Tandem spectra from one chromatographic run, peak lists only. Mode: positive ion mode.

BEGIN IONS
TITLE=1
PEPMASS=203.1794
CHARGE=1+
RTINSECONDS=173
63.9385 111
69.0705 131
81.0702 248
84.9601 85
93.0701 117
95.0858 465
105.0700 379
107.0857 246
109.1012 332
119.0855 475
121.1011 189
123.1165 79
133.1010 532
147.1165 919
148.1197 74
161.1322 502
175.1479 100
203.1791 999
END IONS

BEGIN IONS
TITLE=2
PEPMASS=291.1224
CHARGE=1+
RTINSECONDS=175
131.0851 65
159.0801 191
161.0955 69
170.0722 162
171.0800 125
187.0750 250
189.0908 127
198.0672 89
199.0746 99
204.0775 104
216.0777 245
219.1005 53
221.1177 56
231.1011 689
232.1042 58
249.1117 999
250.1152 88
291.1223 386
END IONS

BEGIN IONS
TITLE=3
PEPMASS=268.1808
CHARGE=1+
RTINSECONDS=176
74.0969 999
75.1001 27
147.0910 11
175.1229 135
195.0916 475
196.0950 42
268.1806 147
END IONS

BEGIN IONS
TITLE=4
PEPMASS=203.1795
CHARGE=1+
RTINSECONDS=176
69.0703 101
81.0704 326
84.9600 242
93.0703 150
95.0858 560
105.0700 406
107.0857 366
109.1013 387
119.0855 452
121.1012 223
123.1169 88
133.1011 534
147.1166 881
148.1201 86
160.1213 92
161.1324 272
175.1481 124
203.1791 999
END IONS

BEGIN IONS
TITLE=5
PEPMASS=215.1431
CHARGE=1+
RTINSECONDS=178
69.0704 160
81.0702 101
105.0701 507
107.0857 382
109.0649 126
121.0648 615
131.0855 278
145.0648 87
145.1011 290
155.0853 99
159.0803 680
160.0841 85
173.0959 618
186.1036 98
187.1114 172
187.1479 102
197.1324 127
215.1428 999
END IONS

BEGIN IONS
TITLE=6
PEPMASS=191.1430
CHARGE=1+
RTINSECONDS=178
71.0497 186
95.0495 103
95.0858 148
105.0701 147
107.0857 459
109.1014 517
121.0648 140
121.1012 437
123.0804 114
131.0854 302
133.1010 239
135.0803 349
145.1009 134
147.1165 182
149.0961 113
149.1323 134
173.1323 420
191.1428 999
END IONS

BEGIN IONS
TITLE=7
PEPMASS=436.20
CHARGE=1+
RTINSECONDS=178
114.0915 50
149.0232 23
203.0519 31
257.1516 29
273.1455 19
343.0987 15
343.1469 9
436.2018 999
END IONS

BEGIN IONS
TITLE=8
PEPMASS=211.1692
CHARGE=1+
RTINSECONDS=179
69.0705 149
81.0703 159
83.0496 118
83.0859 110
95.0858 322
107.0858 181
109.0650 139
109.1013 999
119.0856 181
123.0805 138
123.1169 119
133.1011 173
135.1167 705
137.0960 194
151.1117 110
151.1478 146
175.1479 172
193.1587 110
END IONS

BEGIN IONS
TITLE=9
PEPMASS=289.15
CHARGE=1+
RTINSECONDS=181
77.0391 11
92.0495 23
94.0655 96
195.0915 999
196.0950 223
289.1524 237
END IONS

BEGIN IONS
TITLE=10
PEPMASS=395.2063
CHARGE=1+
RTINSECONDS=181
81.0702 156
85.0289 348
98.0967 127
105.0702 245
107.0855 316
114.0915 164
119.0854 176
125.0960 181
127.0390 148
131.0854 999
143.0854 204
145.1010 480
173.1323 768
187.1480 607
191.1427 377
205.1584 251
215.1432 251
233.1536 133
END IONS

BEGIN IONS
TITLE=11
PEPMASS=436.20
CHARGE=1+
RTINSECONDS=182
114.0915 14
131.0858 9
149.0237 12
187.1477 11
203.0524 103
255.1350 198
256.1383 68
273.1470 19
419.1608 22
436.2019 999
END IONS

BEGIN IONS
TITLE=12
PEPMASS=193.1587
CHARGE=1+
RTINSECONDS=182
69.0704 161
81.0703 216
83.0495 270
95.0858 488
107.0857 395
109.0649 193
109.1013 754
119.0856 458
121.1012 366
123.0805 359
133.1010 411
135.1167 877
137.0959 367
149.1323 222
151.1116 146
151.1478 158
175.1479 493
193.1584 999
END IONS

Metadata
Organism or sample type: Euphorbiaceae
Mass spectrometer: Q-Exactive Plus
Preparation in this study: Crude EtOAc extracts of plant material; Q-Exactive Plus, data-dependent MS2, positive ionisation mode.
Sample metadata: extract: ethyl acetate; setting: New Caledonia; method: Q-Exactive Plus, ddMS2, positive mode; material: plant crude extract
Project: New Caledonian Euphorbiaceae part1
Repository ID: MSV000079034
